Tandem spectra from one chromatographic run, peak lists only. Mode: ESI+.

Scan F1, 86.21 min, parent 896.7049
184.0580	39
184.8999	4
243.1881	3
283.2097	2
287.2907	3
293.3167	4
311.2009	7
313.2805	4
549.5804	3
551.5010	91
575.5275	27
576.1936	3
577.4921	19
595.4436	3
597.5629	16
599.4735	40
600.4062	3
601.6029	3
603.9124	3
608.4346	3
615.7323	3
623.4901	41
625.6472	6
651.5459	4
711.7289	6
712.6970	3
713.6831	7
756.5665	3
811.6443	24
836.7782	10
837.7208	53
838.6107	9
861.6787	13
878.6499	9
879.7926	100
880.7288	3

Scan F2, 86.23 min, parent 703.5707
183.9957	100
184.8561	2
339.3145	5
340.2846	3
364.2214	9
365.2039	11
390.3257	1
391.3079	2
463.3407	1
541.6758	1
601.6304	1
605.4994	3
606.4902	2
616.5618	1
631.5244	1
643.5904	5
644.5150	1
645.5175	4
657.8224	1
659.5743	1
668.3982	2
685.6013	29
686.5719	6

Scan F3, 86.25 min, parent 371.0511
129.0685	3
147.1281	2
161.1110	1
195.0292	5
203.1351	1
241.2028	3
259.1763	9
268.3239	1
269.1284	1
295.0334	4
311.0216	3
313.1766	2
328.9846	27
353.0006	13
354.1018	3
355.0432	100
355.7327	4

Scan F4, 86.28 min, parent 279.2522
95.0850	3
98.0960	13
110.0959	8
113.1068	6
116.9673	2
121.1005	2
122.0958	2
123.0794	2
124.1114	94
125.1064	4
127.1222	4
138.1269	43
139.1222	33
140.1061	2
141.1378	5
149.0224	8
150.1268	42
151.1220	2
153.1377	30
164.1423	100
165.1377	10
167.1533	8
178.1579	9
179.1529	17
190.1582	5
193.1687	5
196.1792	4
205.1686	2
207.1842	52
219.1835	4
221.2008	6
222.1952	51
236.2106	70
261.2177	2
262.2266	18
279.2560	59

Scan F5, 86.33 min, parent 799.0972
184.0035	73
505.2654	9
517.4501	9
523.6337	10
525.4026	21
526.3944	7
541.5902	8
553.7926	18
605.1160	11
615.9790	11
625.4014	12
627.5995	12
629.2560	8
635.6782	8
652.5854	8
657.6190	73
658.5294	31
667.4773	8
669.6431	12
674.7581	9
675.5687	29
683.5740	8
685.5532	8
709.6080	10
711.9108	13
738.6697	14
739.6592	97
740.6570	55
741.5974	30
754.8035	10
755.6621	72
756.6589	63
765.2299	7
767.8247	20
780.7043	70
781.7587	100

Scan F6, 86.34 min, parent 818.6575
183.9974	100
185.0541	10
185.9907	4
341.2406	1
519.5054	4
521.4309	6
523.5496	3
545.4823	2
547.4485	2
562.2941	2
573.4390	4
580.7527	2
600.3826	1
601.6041	5
629.6447	1
633.6360	3
635.6466	1
663.4022	7
677.5416	8
678.6333	3
687.4465	1
742.6387	1
759.4771	5
760.6454	5
761.4921	1
773.8401	1
775.6293	5
776.5833	3
783.7646	2
800.6876	15
801.6785	12
802.6671	2

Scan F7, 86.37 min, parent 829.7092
184.0146	100
185.0521	2
295.1623	1
371.1874	1
406.2776	1
423.1481	2
431.3192	1
437.2200	1
465.3914	1
517.4907	1
523.4875	2
545.3927	2
552.5166	1
573.3915	5
574.1873	3
577.3290	1
646.5975	3
647.5157	3
665.4293	2
688.6257	11
689.6644	2
699.6813	2
705.8868	1
724.6906	1
742.8564	1
767.1486	2
767.8239	1
769.6973	11
770.5876	22
771.6373	7
783.8096	2
786.4561	2
795.4628	2
799.6467	1
811.7397	30
812.5095	5

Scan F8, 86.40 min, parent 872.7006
184.0038	100
185.0585	3
210.1311	1
313.2621	1
504.4782	2
549.5541	1
551.5086	8
573.5615	6
575.5149	21
577.5538	6
599.5091	24
600.4612	1
601.5555	6
608.4529	4
627.5645	1
687.7084	2
731.8086	1
813.7091	1
837.7026	4
854.1849	2
854.9681	4
855.7585	43

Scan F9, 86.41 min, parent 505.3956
137.0058	6
161.0600	6
174.1548	10
195.1294	9
266.2672	7
281.1264	6
283.1730	14
291.2300	11
305.2677	7
309.2919	6
311.1682	9
313.2282	6
325.3260	13
331.1159	10
343.1096	9
354.8641	6
368.2429	6
375.3277	9
411.2655	11
417.3430	14
429.3769	13
431.3243	7
445.2942	28
446.2841	22
447.2783	33
460.5131	8
462.6524	8
469.4330	19
470.4800	9
474.4739	6
486.7231	10
487.4090	100
488.4080	42
489.3734	8
496.7353	13
497.5345	12

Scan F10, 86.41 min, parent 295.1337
97.9120	66
98.0962	73
98.8710	57
123.0794	100
123.1149	65
139.1277	71
145.0689	57
153.1378	87
159.1151	59
165.1457	91
253.0991	85
277.1945	73
277.2296	63

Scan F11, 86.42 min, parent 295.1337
109.1074	4
123.0757	7
139.1325	5
140.1621	4
149.1336	4
153.1852	4
155.1253	5
159.1172	3
163.1757	5
169.1213	3
179.2249	7
180.2098	4
181.1923	10
193.0938	6
194.2159	4
207.2281	7
215.1646	3
219.1706	4
221.1111	10
222.1758	13
235.0953	25
236.0205	11
237.0833	100
238.2445	33
239.0500	3
240.1769	3
241.2597	3
249.1835	9
251.2617	13
252.2451	14
253.1278	14
259.2493	16
263.2931	4
267.2662	3
277.1469	96
278.2516	22

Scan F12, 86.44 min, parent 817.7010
184.0428	100
184.9846	14
186.0689	5
541.4907	1
634.6895	1
676.7046	4
677.6233	4
693.6875	1
717.4652	1
729.5970	2
733.2471	1
756.1123	2
757.6757	3
758.6923	4
759.5720	4
774.8374	4
775.7269	3
799.7750	21
800.7676	7
817.7104	7

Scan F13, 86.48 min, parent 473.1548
103.0750	11
104.0785	3
116.0347	2
116.9673	23
123.0412	3
123.0807	2
148.1373	2
167.1530	2
181.0826	3
188.1644	2
195.0348	100
195.0971	4
237.0812	29
267.1174	4
305.0923	5
325.1593	2
361.1546	16
417.2163	20

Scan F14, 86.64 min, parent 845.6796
183.9634	100
185.1021	13
186.0664	1
393.1133	1
505.4562	1
523.5217	1
524.5680	1
545.4758	1
547.3868	3
548.4211	6
550.2498	3
571.3694	1
572.5448	2
588.6545	2
599.4481	1
600.3761	2
615.5632	2
641.5690	2
660.7852	4
673.7155	2
704.6368	2
713.5406	2
722.3240	1
725.4360	1
768.3936	1
771.5802	2
776.1571	1
783.5825	1
785.7019	4
786.5988	4
787.4927	2
809.8408	3
816.0316	3
826.8394	1
827.7913	21
828.7820	11

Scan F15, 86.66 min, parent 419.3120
85.0612	16
99.0612	1
113.0704	4
127.0923	54
137.0967	2
141.1453	2
149.0825	9
152.8636	1
167.0467	1
195.0439	2
197.2449	2
221.0120	2
257.0786	2
261.1516	4
271.2035	4
275.0779	100
275.8616	2
279.1216	3
289.1621	9
291.7849	1
293.1330	31
295.2899	2
297.9456	2
307.2584	5
309.2897	2
327.3152	3
334.3965	2
345.3607	3
359.0730	7
361.1359	6
362.0476	2
363.2740	6
373.4538	2
377.1865	3
401.2245	27
402.2366	11

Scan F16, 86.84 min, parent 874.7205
184.0235	25
185.0216	5
186.0433	1
313.2938	3
506.3576	1
549.4968	3
551.5770	6
552.5668	3
553.5613	2
573.4883	6
574.4077	2
575.4979	80
576.5276	2
577.5250	71
591.5989	3
599.7480	2
600.6148	3
601.5281	100
602.5631	3
603.5482	7
605.6503	1
619.5352	3
629.6046	2
689.8121	2
728.5443	6
733.6331	4
756.6885	2
815.5646	3
816.5081	4
817.5748	1
832.0212	2
838.8157	1
839.8297	11
856.7086	5
857.7937	64
858.7405	1

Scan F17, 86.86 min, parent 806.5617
183.9923	76
311.1772	2
387.4792	3
420.1677	3
431.2431	4
446.3074	2
478.3923	2
516.6007	2
518.2806	2
527.3484	3
535.5151	4
547.7791	2
579.8814	5
602.6658	2
621.3805	4
623.5929	21
634.6025	2
648.6785	2
660.4814	4
665.5315	11
674.5801	3
677.2875	2
682.6832	73
683.6890	21
730.6118	3
731.4485	2
745.6897	2
747.4716	100
748.4901	41
750.4020	2
770.6882	2
771.6379	4
775.5160	3
788.5801	22
789.8209	8
797.3312	3

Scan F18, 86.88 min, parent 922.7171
269.2187	2
311.3287	7
313.2925	2
339.4142	2
554.2833	2
575.4843	15
576.6088	8
577.5535	100
578.4973	3
593.5599	2
599.5940	3
601.5391	18
603.5588	3
607.7925	2
623.5348	19
624.6091	2
625.6432	14
631.6639	2
649.5236	33
677.8635	3
686.5267	4
712.7944	2
739.5559	3
760.7373	2
782.6552	2
835.7777	2
837.7292	92
840.8374	3
862.8066	2
863.7507	13
864.6864	5
881.0027	3
887.8749	8
904.8921	10
905.8639	62
906.8933	2

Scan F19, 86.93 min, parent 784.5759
183.9700	100
185.0900	6
185.9539	4
311.2773	2
337.2033	2
390.4133	2
413.3159	3
437.1658	2
483.4068	2
496.3752	1
500.3306	1
502.4119	2
503.3674	1
509.2122	2
524.5972	2
528.3604	4
579.6169	2
591.1962	2
601.5216	13
602.1329	3
643.5758	10
664.4276	2
665.4658	1
686.3654	3
697.6807	2
699.1472	2
700.3555	1
722.4109	2
724.6150	6
725.4850	92
726.4851	25
731.7736	1
741.6204	3
765.8776	4
766.8226	8
767.7172	7

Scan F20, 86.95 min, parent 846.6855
183.9917	100
185.0306	13
186.0864	4
237.0393	3
466.2888	3
478.4680	3
543.3816	4
547.6684	6
548.6309	11
549.7464	14
550.5355	20
552.5484	9
573.4717	8
574.6104	11
575.5441	3
576.6136	17
591.6070	5
601.6572	8
602.5989	14
647.6892	6
662.5958	7
675.5403	3
701.5707	5
706.7069	8
717.6188	4
723.6919	5
728.6584	8
729.9073	3
732.7206	3
773.6382	7
787.8491	5
788.6967	15
789.6598	8
812.6810	8
829.7808	15
830.7639	29

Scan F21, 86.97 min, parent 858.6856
183.9834	100
196.0838	7
357.1896	3
424.2727	3
439.2710	3
447.3514	2
478.3926	3
496.4042	3
534.1099	3
546.7216	4
558.4114	2
563.5165	3
594.5474	3
598.4359	2
601.5250	4
602.4215	6
620.5865	3
630.6620	3
675.6379	14
676.5437	4
717.7628	14
734.6207	3
742.0203	2
761.6697	2
770.9236	4
771.8580	2
773.0736	4
783.8079	3
798.5774	20
799.5927	41
800.5588	6
810.4098	3
814.4497	4
815.5327	3
840.6709	39
841.5963	4

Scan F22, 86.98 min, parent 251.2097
123.0594	11
124.1553	24
126.1476	3
135.1772	3
136.1044	2
137.0983	3
138.1699	14
139.0631	24
140.0588	8
150.1193	2
152.1330	6
153.1148	9
154.0775	100
165.1976	3
167.0859	5
169.1072	4
175.2254	5
178.1496	4
179.1152	30
180.1090	16
181.1265	4
191.1893	39
192.1226	12
193.2072	33
194.1099	29
195.1520	6
197.1841	2
205.2257	7
208.2244	10
209.1458	13
215.1519	5
216.1035	2
217.0950	3
223.2683	2
233.1526	45
234.1888	17

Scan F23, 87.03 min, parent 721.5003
184.0623	100
185.1328	12
329.3274	6
365.2194	7
407.3416	7
433.2654	6
435.3047	7
437.4078	7
479.2516	5
495.8350	8
497.4410	5
511.4267	7
513.2185	6
517.4363	11
531.6830	6
534.5554	7
537.4403	13
539.2559	9
565.4749	7
575.5015	16
580.6915	14
591.3707	11
593.5592	6
596.2928	5
597.6522	32
605.4382	9
623.4666	7
633.5807	10
647.5465	14
660.2413	10
661.5813	46
663.6515	10
664.8859	5
685.6680	10
703.6616	52
704.6431	9

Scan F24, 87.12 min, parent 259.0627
113.1362	8
116.1202	4
135.0774	3
145.1115	8
148.1741	4
154.1143	6
156.9287	9
162.1053	4
167.0898	4
169.0741	4
171.1522	14
172.9498	4
174.1569	5
181.1505	6
183.9993	6
185.1998	6
187.2039	17
189.1039	12
190.1472	8
197.0817	6
199.0901	32
200.1255	19
201.1261	15
202.1555	11
203.2051	12
213.2611	14
214.2504	14
215.1172	15
216.2003	23
217.0099	63
223.0463	10
224.1267	8
227.2442	10
241.0718	100
242.2132	48
244.1963	4

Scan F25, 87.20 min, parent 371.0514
111.1453	1
129.0179	4
147.0759	3
195.0697	8
203.0524	1
223.1199	1
237.1703	1
241.1607	3
244.2387	1
259.1551	9
268.2499	2
269.0589	1
283.1415	1
287.0894	1
294.9362	3
311.1770	5
329.0023	22
353.1792	13
355.0452	100
355.8080	5

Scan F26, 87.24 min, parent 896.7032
184.0074	37
269.1901	2
285.1942	2
293.1917	5
311.2844	3
313.2585	6
549.5093	6
551.4823	66
552.1475	3
573.6093	4
575.5634	18
576.5771	3
577.6064	15
597.6503	9
599.4762	37
601.5331	9
615.5311	3
623.5242	21
625.6694	3
695.6104	3
702.3777	2
711.6770	2
713.6996	7
714.9935	2
756.6857	2
811.6782	21
812.6210	2
836.0635	3
836.7054	10
837.6805	67
838.6976	6
861.1873	4
861.8700	3
878.8820	10
879.8109	100
881.4652	2

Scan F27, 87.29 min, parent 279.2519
95.0851	2
98.0960	12
108.0802	2
109.1004	2
110.0959	9
113.1066	4
116.9677	2
121.1003	2
122.0960	3
124.1115	89
125.1066	4
127.1224	4
138.1269	40
139.1222	34
140.1059	2
141.1379	7
149.0224	9
150.1268	39
153.1378	26
164.1424	100
165.1376	11
167.1529	9
178.1580	7
179.1532	16
190.1581	7
193.1684	4
196.1797	5
205.1675	2
207.1842	49
219.1454	2
219.1837	4
221.1999	6
222.1952	48
236.2107	66
262.2267	20
279.2555	59

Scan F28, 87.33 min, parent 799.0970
183.9855	56
185.0968	10
327.1262	7
411.0084	10
513.0369	6
524.5132	11
525.4836	11
543.5842	10
547.4760	12
553.4114	7
577.7087	10
605.3340	9
615.9246	11
617.7112	7
649.8629	6
656.5327	15
657.6735	54
658.7207	38
674.7318	12
675.7650	15
704.5308	6
714.3832	7
723.4503	7
725.8409	9
738.5728	16
739.5579	81
740.6135	41
741.4423	13
755.5964	60
756.7130	26
763.7311	14
765.6185	7
769.8213	9
780.6609	24
781.6550	100
782.6245	7

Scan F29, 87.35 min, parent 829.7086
183.9911	100
197.2021	1
269.1180	1
363.2271	1
395.3576	1
429.2647	1
453.3790	2
480.2783	1
493.5301	1
546.8282	1
573.5904	2
587.6284	1
601.4594	1
603.4976	3
606.2600	1
646.6484	2
647.6360	2
667.2726	2
688.6537	8
691.4791	2
692.7147	1
725.6777	2
740.5144	1
744.4988	1
768.7848	3
769.8691	9
770.5331	22
771.5999	12
772.5762	1
785.8162	2
786.8187	1
788.4481	1
793.7513	3
797.5819	2
811.7533	37
812.7626	3

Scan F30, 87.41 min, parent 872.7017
183.9828	100
184.9523	3
504.4039	3
551.5148	9
573.5852	4
575.4956	20
577.5217	5
590.5898	1
599.4873	18
601.5536	4
608.4033	3
627.5905	1
687.6536	2
726.9497	2
731.6381	1
812.3837	1
813.6604	2
826.7781	1
837.7872	5
854.6523	3
855.7576	38
856.4803	1

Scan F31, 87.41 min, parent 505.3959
207.1644	5
261.2072	6
269.2651	6
281.1243	8
282.9651	9
307.2779	6
311.3532	9
319.1173	6
333.2756	5
343.2894	6
347.4008	5
354.4366	6
370.0995	5
375.4233	6
388.2358	5
389.3506	7
391.2286	7
393.4231	6
405.3218	10
417.2647	14
425.4489	5
427.4062	6
429.4112	16
433.3824	6
444.4337	16
445.4350	27
447.2215	40
448.3640	8
459.3181	7
469.4334	8
470.3660	9
471.2664	6
487.4671	100
488.5162	45
489.5331	5
496.9269	17

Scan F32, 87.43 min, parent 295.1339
123.1454	8
124.1099	3
125.1382	5
137.0651	7
139.1333	8
159.1535	6
169.0565	2
179.2170	5
180.1707	3
182.2193	3
193.9958	4
197.1020	3
199.2505	3
205.1293	4
207.1660	6
212.1126	4
221.1712	5
222.1949	10
223.1784	23
234.1430	5
235.1296	32
236.2520	13
237.0840	85
238.2307	21
239.2240	3
240.1198	3
249.2373	6
250.2121	4
251.3090	5
252.2959	11
253.1597	18
259.1812	9
263.2586	8
277.2460	100
278.1834	19
286.2430	4

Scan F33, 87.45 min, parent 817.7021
183.9972	100
185.0008	12
186.0415	5
533.4189	1
676.6523	2
677.6733	3
694.6340	1
743.6063	2
757.5706	4
758.6259	4
759.5646	4
774.6071	5
775.6554	5
799.7264	27
800.8096	5

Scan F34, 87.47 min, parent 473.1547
103.0749	12
116.9673	16
123.0408	2
134.9769	2
167.1526	4
179.8421	2
195.0347	100
204.1171	2
209.0760	3
221.9607	2
237.0813	37
251.1260	2
267.1187	4
298.7220	2
305.0919	3
325.1603	2
341.1526	2
355.6841	1
361.1533	15
377.0495	2
399.1944	3
417.2170	24

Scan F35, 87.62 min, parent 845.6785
184.0312	100
185.1187	6
313.2045	1
393.1064	2
523.6296	2
524.4502	2
547.6165	9
549.4634	10
551.5316	3
573.5452	15
575.5718	14
577.5077	2
601.5518	10
607.6656	1
661.7144	3
705.6526	6
728.4653	1
784.8981	1
786.5914	2
787.6075	9
788.9478	1
803.7109	1
811.8474	2
828.8204	8
829.7303	14

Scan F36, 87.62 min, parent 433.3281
96.1048	1
98.9837	100
100.9884	2
106.8950	1
135.9934	1
138.8678	1
149.0224	28
175.0900	1
208.9519	25
210.9485	33
212.9462	4
320.9182	5
322.9133	4
433.3291	3

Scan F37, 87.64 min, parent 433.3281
85.0991	31
99.1347	17
127.0587	52
141.0730	69
148.9384	19
177.1454	2
208.9289	7
210.8744	11
212.9603	3
239.2462	7
263.0718	2
275.0144	100
289.0710	95
293.1955	28
303.2112	2
307.1401	27
318.8568	6
320.8664	78
321.7923	6
322.8586	67
323.8514	8
333.7159	4
345.1579	4
348.1781	3
357.1105	4
373.1993	11
374.2160	2
375.3176	7
376.1125	7
388.2981	3
389.4542	4
391.3293	3
415.3001	28
416.3402	12
425.1994	3
433.3317	18

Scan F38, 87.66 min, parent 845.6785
184.0200	100
185.0107	22
186.1089	2
421.4315	1
523.5959	2
547.8575	1
551.4677	1
561.9738	1
572.5042	1
588.1860	2
589.5258	2
596.8066	1
600.6506	3
607.7335	1
660.7257	4
663.0383	1
683.4414	1
703.9279	1
715.4958	1
721.5062	1
760.8105	1
785.7324	4
786.6556	2
810.6987	1
827.8721	17
828.8000	13
829.6521	1
845.6895	11

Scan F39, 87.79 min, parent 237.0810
100.0615	2
116.9674	64
117.9708	30
134.9775	4
195.0347	59
196.0382	100
196.1064	3

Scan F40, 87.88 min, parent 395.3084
113.1171	7
135.0237	6
138.9281	4
151.1126	7
179.1035	7
183.1940	4
223.0621	7
225.0941	5
239.2194	6
241.1358	4
246.0196	5
249.1938	4
255.1857	4
263.2111	5
277.1781	4
283.2057	4
293.1941	4
307.1505	5
317.2038	6
319.0187	4
321.3076	6
322.1862	4
323.0737	5
333.2711	4
334.7343	4
335.3519	28
337.1371	6
338.1354	9
349.1574	5
351.1186	4
353.1129	5
359.3242	13
360.2543	4
367.3518	7
377.3248	100
378.1716	32

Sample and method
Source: Mus musculus
Strain: C57BL/6J
Material: lung
Method: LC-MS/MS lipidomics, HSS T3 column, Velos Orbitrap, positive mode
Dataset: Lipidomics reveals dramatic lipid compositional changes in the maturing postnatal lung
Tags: lipidomics, metabolomics, lung, development, proteomics
Accession: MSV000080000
